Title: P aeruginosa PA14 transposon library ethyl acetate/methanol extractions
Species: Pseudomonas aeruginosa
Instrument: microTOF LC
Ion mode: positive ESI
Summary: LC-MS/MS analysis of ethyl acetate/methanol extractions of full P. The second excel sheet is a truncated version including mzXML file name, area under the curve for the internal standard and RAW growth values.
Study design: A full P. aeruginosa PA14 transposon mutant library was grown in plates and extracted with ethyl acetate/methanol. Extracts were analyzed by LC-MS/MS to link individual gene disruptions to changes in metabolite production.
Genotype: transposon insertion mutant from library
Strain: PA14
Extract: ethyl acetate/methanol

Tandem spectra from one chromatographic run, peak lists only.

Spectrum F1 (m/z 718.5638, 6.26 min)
over 25%: 577.523
5 to 25%: 134.020	239.237	265.250	282.279	308.290	578.526	579.514
up to 5%: 109.099	177.167	191.169	313.275	575.486	576.485

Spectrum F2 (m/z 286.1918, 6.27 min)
over 25%: 175.065	186.055	200.074
5 to 25%: 146.064	147.071	171.103	174.058	184.085	188.069	189.078	192.078	201.082	259.190	272.206

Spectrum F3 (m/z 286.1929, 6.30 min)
over 25%: 175.063	186.056
5 to 25%: 146.063	147.070	162.047	183.067	187.048	188.075	189.797	203.088	218.164	244.135	272.204	284.198

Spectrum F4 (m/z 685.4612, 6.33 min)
over 25%: 140.132	219.191	239.970	284.263	326.774	338.351	383.135	384.146	496.278	497.268	498.272	551.333	552.322	553.326

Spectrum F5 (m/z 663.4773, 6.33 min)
over 25%: 383.143	439.201	495.264	496.263	551.326	607.391
5 to 25%: 327.082	384.140	440.206	442.185	532.887	552.334	608.390
up to 5%: 363.170

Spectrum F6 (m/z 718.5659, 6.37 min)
over 25%: 577.519	578.523
5 to 25%: 239.238	265.250	282.283	313.273	579.529
up to 5%: 135.116	137.130	151.140	266.260	280.268	308.294	339.294

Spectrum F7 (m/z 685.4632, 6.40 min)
over 25%: 171.120	372.260	384.142	385.172	439.191	440.213	495.275	496.276	497.269	553.302	663.078	682.621

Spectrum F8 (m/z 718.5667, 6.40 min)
over 25%: 577.520	578.523
5 to 25%: 239.240	265.255	282.279	308.296	313.276	339.286	579.528
up to 5%: 81.071	109.099	149.141	247.238	436.276

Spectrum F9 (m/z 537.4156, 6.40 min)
over 25%: 97.099	135.115	149.134	167.141	177.184	195.173	257.248	265.254	298.284	364.151	369.209	399.387	496.287	497.298

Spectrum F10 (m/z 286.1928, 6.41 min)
over 25%: 175.065	186.055
5 to 25%: 150.136	153.126	159.070	172.072	174.067	187.061	188.071	202.084	210.097	215.106	228.104	284.177

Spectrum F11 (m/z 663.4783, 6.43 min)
over 25%: 383.142	439.204	495.264	496.267	551.326	552.328	607.389
5 to 25%: 327.077	384.144	440.207	441.212	497.277	553.335	608.382

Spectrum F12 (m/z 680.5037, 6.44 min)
over 25%: 439.198	495.260	496.259	551.331	552.321	607.392
5 to 25%: 85.103	166.088	383.205	399.081	440.199	608.390	610.383	663.450
